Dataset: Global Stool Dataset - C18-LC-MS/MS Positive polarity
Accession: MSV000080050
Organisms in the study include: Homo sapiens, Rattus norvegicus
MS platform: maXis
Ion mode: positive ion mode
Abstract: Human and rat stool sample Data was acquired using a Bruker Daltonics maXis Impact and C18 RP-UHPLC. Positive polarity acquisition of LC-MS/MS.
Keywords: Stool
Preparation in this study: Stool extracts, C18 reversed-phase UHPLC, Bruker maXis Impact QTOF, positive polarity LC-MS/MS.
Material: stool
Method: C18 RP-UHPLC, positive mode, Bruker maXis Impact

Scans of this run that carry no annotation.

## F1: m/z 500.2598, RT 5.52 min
180.095:100 210.115:27 168.098:27 184.070:25 244.096:24 316.140:24 173.121:22 108.079:21 345.129:21 360.158:20 137.017:20 175.085:19 215.101:19 281.151:19 465.288:19 376.166:18 241.122:18 135.114:18

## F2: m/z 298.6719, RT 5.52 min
285.149:100 225.130:98 166.080:90 271.133:87 180.097:71 126.086:68 211.115:64 136.070:57 124.069:52 178.082:47 152.064:45 286.148:44 212.127:42 160.069:41 213.132:40 272.140:37 198.103:37 226.140:36

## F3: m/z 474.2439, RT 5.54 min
180.096:100 181.097:15 168.095:10 303.160:5 108.078:5 153.044:5 347.148:4

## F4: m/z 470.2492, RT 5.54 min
180.096:100 303.159:13 168.060:11 181.098:10 168.097:10 347.152:9 166.079:9 159.115:7 120.077:6 108.041:6 345.172:5 117.071:5 164.061:5 345.142:5 205.089:5 327.165:5 150.089:5 233.164:5

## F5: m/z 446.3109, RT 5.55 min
430.319:100 431.320:24 428.301:24 128.067:14 429.303:12 161.128:11 180.097:9 255.204:8 273.217:7 175.072:5 174.085:5 308.116:5 305.176:5 166.082:5 100.074:5 181.104:4 239.084:4 114.051:4

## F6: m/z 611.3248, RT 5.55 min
180.095:100 470.253:21 593.310:20 176.064:20 468.228:19 293.173:18 344.166:18 305.172:18 469.218:17 168.095:17 308.191:16 357.176:16 321.170:16 173.070:15 181.100:15 304.188:15 316.161:15 416.170:15

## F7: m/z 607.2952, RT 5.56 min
180.095:100 303.161:31 482.215:30 301.145:23 315.126:17 304.168:16 358.164:14 466.217:13 297.109:13 181.097:12 120.079:12 467.226:12 132.077:11 483.218:11 468.234:11 166.083:10 607.294:10 464.205:9

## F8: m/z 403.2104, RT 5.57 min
168.098:100 166.080:57 180.096:44 218.106:41 108.076:39 259.110:38 278.131:32 126.086:28 386.211:26 356.137:24 167.086:22 276.116:21 169.097:21 293.178:21 120.079:20 137.088:19 258.099:18 298.147:18

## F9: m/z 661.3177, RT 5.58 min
180.095:100 433.181:45 293.178:37 181.095:30 162.107:30 292.112:28 416.190:28 658.273:24 182.078:21 356.095:21 176.146:20 184.082:20 368.141:20 484.226:20 294.094:19 141.053:19 126.087:19 174.974:18

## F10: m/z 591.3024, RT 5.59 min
470.253:100 299.168:87 345.172:69 344.163:28 300.172:25 591.303:11 343.155:11 166.081:6 468.235:5 423.239:5 469.243:5

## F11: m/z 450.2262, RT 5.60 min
325.146:100 430.319:42 431.324:22 326.149:18 128.067:12 110.068:9 450.222:8 250.101:7 310.122:7 432.326:7 327.153:6 251.108:5 180.096:5 156.072:5

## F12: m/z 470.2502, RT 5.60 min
345.135:100 346.136:29 180.096:28 168.095:7 347.147:7 317.137:4

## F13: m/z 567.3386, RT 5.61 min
180.098:100 299.166:52 567.346:49 426.266:41 442.255:37 565.352:33 137.053:33 155.064:32 300.170:30 441.248:26 165.046:25 120.077:24 168.093:24 301.187:24 331.151:23 124.074:22 139.029:20 159.090:20

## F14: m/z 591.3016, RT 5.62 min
470.253:100 345.171:77 299.167:26 344.164:13 255.178:12 300.172:9 166.081:7 343.154:6 591.302:5 180.096:5

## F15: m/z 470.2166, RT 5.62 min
345.134:100 346.136:21 180.096:13 347.139:5

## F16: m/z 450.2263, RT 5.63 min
430.320:100 325.147:69 431.321:35 128.068:24 110.068:24 156.071:22 326.151:21 406.294:18 429.304:14 450.224:12 166.081:10 273.212:10 180.096:9 181.098:9 120.078:8 255.201:7 191.115:7 203.136:6

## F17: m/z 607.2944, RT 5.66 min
180.096:100 317.141:81 303.160:44 315.124:26 318.143:16 181.099:11 316.124:8 301.145:8 484.228:7 347.150:7 124.074:6 304.168:6 287.129:6 482.220:6 302.155:6 607.288:5 168.097:5 120.078:5

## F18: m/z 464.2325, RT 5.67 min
464.234:100 446.222:19 428.219:10 243.170:9 180.094:9 447.228:9 301.152:8 431.254:8 432.257:7 171.110:7 413.234:7 446.283:6 211.050:6 283.135:5 347.155:5 159.112:5 182.056:5 311.137:5

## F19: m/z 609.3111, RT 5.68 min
180.096:100 303.160:50 317.138:47 181.099:12 304.166:11 318.141:11 315.121:10 166.079:9 124.071:8 300.173:7 301.147:7 482.212:6 316.128:6 287.129:5 299.167:5 164.068:5 347.146:5 257.156:5

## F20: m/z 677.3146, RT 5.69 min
180.097:100 324.096:65 120.079:64 126.089:61 213.155:59 345.133:53 516.207:40 129.097:36 347.146:35 428.206:35 243.126:35 353.156:34 166.077:33 315.165:32 168.099:31 329.177:31 269.104:30 207.108:30

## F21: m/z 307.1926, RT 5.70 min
182.113:100 122.093:82 247.173:21 164.102:17 183.115:12 126.088:8 123.096:7 136.108:6

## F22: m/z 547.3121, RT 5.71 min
298.159:100 422.231:61 547.312:51 297.151:36 272.142:34 423.236:22 299.162:21 273.146:11 271.136:11 180.095:8 420.216:7 424.239:7 283.136:4 545.296:4

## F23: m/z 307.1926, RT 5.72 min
182.112:100 122.093:91 247.172:15 164.102:15 183.115:13 123.096:8 126.087:5 136.108:4

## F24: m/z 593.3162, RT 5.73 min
300.174:100 299.166:45 593.316:29 425.254:24 301.177:19 470.251:18 468.235:12 345.171:9 285.151:9 426.259:8 469.236:4 471.255:4

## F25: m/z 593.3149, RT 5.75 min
300.173:100 299.166:51 470.250:42 345.169:28 425.253:22 593.315:21 301.176:19 468.234:10 471.253:10 285.150:8 426.258:6 346.173:5 344.159:5

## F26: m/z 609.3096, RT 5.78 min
180.096:100 303.162:35 317.140:14 181.099:14 304.163:7 318.144:6 124.072:5 347.151:5 484.227:4

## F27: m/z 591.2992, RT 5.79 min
300.173:100 299.166:87 470.250:50 345.168:33 425.255:24 468.234:20 344.162:18 301.176:16 180.096:11 591.298:10 469.238:10 466.219:9 255.177:9 285.153:8 343.153:8 422.230:8 166.082:6 589.283:6

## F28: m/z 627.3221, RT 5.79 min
377.158:100 502.238:73 180.097:46 484.228:38 303.161:35 503.249:25 168.099:24 166.079:20 378.160:20 468.234:19 593.304:19 469.228:17 305.180:16 204.054:16 594.322:14 466.219:14 343.155:14 323.155:13

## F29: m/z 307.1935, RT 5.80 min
182.112:100 122.093:79 180.097:19 164.102:16 247.173:13 123.096:13 183.116:10 108.076:10 136.107:7 136.071:7 119.081:5 126.090:5 121.086:5 162.087:4

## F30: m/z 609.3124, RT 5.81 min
180.097:100 303.162:44 317.141:11 181.100:11 304.166:9 347.153:7 124.073:5 305.175:5

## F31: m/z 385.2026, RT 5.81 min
260.120:100 261.121:21 158.092:18 180.096:13 260.155:12 107.084:11 126.087:10 187.145:9 121.061:9 167.079:9 348.248:8 200.101:8 286.183:8 173.126:8 185.130:8 146.089:8 218.108:7 150.089:7

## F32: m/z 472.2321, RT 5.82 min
180.097:100 347.151:91 287.133:71 472.232:62 345.132:49 329.142:37 348.153:35 412.212:29 330.125:25 181.093:23 241.120:20 413.205:20 133.063:20 274.125:19 454.208:19 259.108:18 346.175:18 277.158:17

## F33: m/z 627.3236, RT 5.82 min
377.160:100 180.098:92 303.158:56 502.244:53 503.250:40 468.237:39 484.237:39 593.321:37 181.098:31 378.160:30 466.224:29 138.087:28 289.148:28 344.164:27 126.087:25 291.167:24 184.092:23 196.094:22

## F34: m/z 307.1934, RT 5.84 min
182.112:100 122.093:87 180.098:26 247.176:25 164.102:17 183.116:12 123.099:11 108.076:7 136.105:7 138.086:6 164.067:6 107.071:5 167.083:5 126.089:5 110.093:5 120.075:5 181.100:5 160.110:4

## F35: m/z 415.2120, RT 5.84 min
168.097:100 123.042:41 166.080:22 150.086:21 290.131:15 180.098:13 292.109:13 293.174:12 108.079:12 232.087:10 230.119:10 288.113:9 138.087:9 289.116:8 216.093:8 275.163:7 121.057:7 193.091:7

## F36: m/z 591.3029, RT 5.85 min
299.166:100 300.174:88 470.254:68 345.171:45 344.166:31 425.255:24 255.178:19 468.237:16 301.179:13 180.095:12 285.153:11 591.305:11 343.155:10 422.234:9 424.247:8 187.071:7 468.157:6 589.282:6

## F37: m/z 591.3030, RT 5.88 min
300.176:100 470.253:91 299.166:64 345.172:54 344.166:43 425.255:27 468.236:25 591.303:20 301.178:20 180.098:19 255.180:17 343.160:13 426.257:13 166.086:10 285.150:10 469.245:8 466.215:8 423.243:7

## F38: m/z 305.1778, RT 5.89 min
182.113:100 122.094:100 180.097:77 164.065:49 136.071:43 120.077:33 179.086:28 247.173:21 138.088:21 164.103:19 134.094:19 124.072:18 110.092:13 162.085:12 126.088:12 183.115:11 136.110:11 108.078:10

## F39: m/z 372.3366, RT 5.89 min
372.337:100 216.189:10 180.100:7 193.101:6 184.205:5 119.084:5 337.068:5 135.111:5 188.101:4 175.140:4 121.097:4 357.144:4 334.198:4 131.081:4 311.131:4 370.230:4 329.131:3 324.134:3

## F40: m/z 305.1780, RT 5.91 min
182.112:100 122.093:81 180.096:69 136.074:43 120.080:32 164.066:32 181.100:22 247.175:19 183.116:16 105.069:16 164.102:16 134.094:14 121.086:13 244.109:12 136.108:12 162.089:12 244.089:11 182.075:11

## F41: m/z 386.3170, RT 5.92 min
386.319:100 216.191:18 260.126:7 180.098:5 201.124:4 198.176:4 197.127:4 288.139:4 257.044:4 221.146:4 291.157:4 271.107:4 95.086:3 151.069:3 156.077:3 299.137:3 161.127:3 165.095:3

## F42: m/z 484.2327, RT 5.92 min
359.151:100 331.156:44 180.096:43 360.154:25 271.135:17 166.082:15 303.163:14 152.067:12 299.129:12 332.160:11 168.096:10 137.053:8 181.097:8 133.100:8 120.073:8 110.058:8 361.167:7 194.076:7

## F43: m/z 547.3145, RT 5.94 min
299.167:100 300.173:30 298.160:13 422.233:12 423.244:11 424.248:8 297.155:7 180.097:7 301.178:7 272.145:5

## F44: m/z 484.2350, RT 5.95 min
359.151:100 331.160:34 360.151:31 180.098:31 168.097:23 148.073:23 299.132:18 126.090:16 166.080:16 313.147:14 185.127:14 300.119:14 152.066:14 343.153:13 341.139:11 108.080:11 173.087:10 303.159:10

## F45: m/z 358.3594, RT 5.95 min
358.359:100 356.343:19 202.212:14 231.079:9 176.040:9 135.081:7 205.069:6 144.076:6 191.029:6 294.119:6 320.145:6 356.387:6 356.426:6 223.077:6 199.840:6 148.058:6 175.033:5 158.069:5

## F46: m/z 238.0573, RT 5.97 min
143.068:100 137.010:68 165.006:67 142.063:33 102.044:25 115.052:22 178.040:20 155.017:18 171.056:16 139.014:16 170.052:15 206.026:15 163.029:14 115.078:12 124.111:11 106.974:11 191.021:11 140.032:11

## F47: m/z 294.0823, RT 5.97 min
149.012:100 220.048:95 168.098:29 185.081:28 222.044:27 128.047:27 184.071:25 151.008:22 177.004:22 186.052:20 192.048:17 156.074:17 107.087:17 116.058:17 205.070:16 248.036:16 108.078:15 160.077:15

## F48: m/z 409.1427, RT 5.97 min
206.032:100 208.055:91 238.056:74 220.046:66 334.074:49 170.055:41 377.117:39 294.082:37 165.005:28 248.041:26 260.040:24 240.054:21 336.074:18 232.047:17 222.044:17 296.080:17 288.037:15 178.037:15

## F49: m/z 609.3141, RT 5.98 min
180.097:100 303.163:12 181.100:12 305.176:7

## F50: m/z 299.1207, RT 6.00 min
107.047:100 133.061:99 145.061:49 105.068:20 245.089:17 159.076:15 263.101:12 217.097:11 149.055:10 235.104:9 146.064:8 108.050:8 248.075:7 134.065:7 144.053:6 194.066:6 131.047:6 115.051:5

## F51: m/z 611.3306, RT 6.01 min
180.097:100 303.163:22 181.100:13 304.164:6 305.178:6 487.263:4

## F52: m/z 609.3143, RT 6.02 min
180.097:100 303.162:30 181.100:12 484.232:7 304.166:7 317.139:5 124.072:5 182.077:5 287.135:5 164.066:5

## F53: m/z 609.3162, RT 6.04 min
180.098:100 303.163:33 484.233:12 181.101:12 304.167:9 164.066:8 287.131:7 182.076:6 124.073:6

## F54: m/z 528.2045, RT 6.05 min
166.083:100 343.103:65 403.124:59 468.186:48 180.097:31 404.126:24 528.202:23 385.113:18 325.094:17 167.086:17 344.107:16 469.187:16 238.046:14 148.075:11 126.090:10 181.102:9 510.193:9 386.114:7

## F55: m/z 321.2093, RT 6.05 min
196.129:100 136.109:76 261.188:17 197.130:15 137.111:12 178.118:9 119.083:6 121.086:6 126.088:5 150.124:5 108.078:5 122.095:4

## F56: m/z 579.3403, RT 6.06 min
436.166:100 422.233:85 329.177:37 423.240:35 424.248:30 437.169:28 454.180:25 180.098:24 561.250:21 316.108:20 547.313:19 455.268:18 304.113:18 562.261:18 579.339:13 330.183:12 299.171:11 455.176:11

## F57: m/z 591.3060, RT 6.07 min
466.224:100 299.133:42 467.227:29 591.305:23 300.135:9 468.231:6 464.208:5

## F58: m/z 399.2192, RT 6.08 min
168.098:100 107.047:27 108.079:21 274.138:20 150.087:18 293.177:17 275.169:11 169.101:9 233.158:5

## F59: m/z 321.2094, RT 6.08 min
196.128:100 136.109:89 261.191:22 178.117:15 108.078:14 126.084:12 194.110:12 197.133:11 119.084:10 122.093:9 134.094:9 135.100:9 295.061:7 168.101:6 160.103:6 319.230:6 137.114:5 151.108:5

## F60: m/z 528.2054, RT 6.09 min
166.082:100 343.103:64 180.098:56 468.184:40 403.129:40 528.199:31 403.181:29 238.047:25 385.116:24 168.095:23 126.086:21 247.184:19 148.071:18 344.110:17 469.187:17 343.171:16 325.098:15 181.103:15
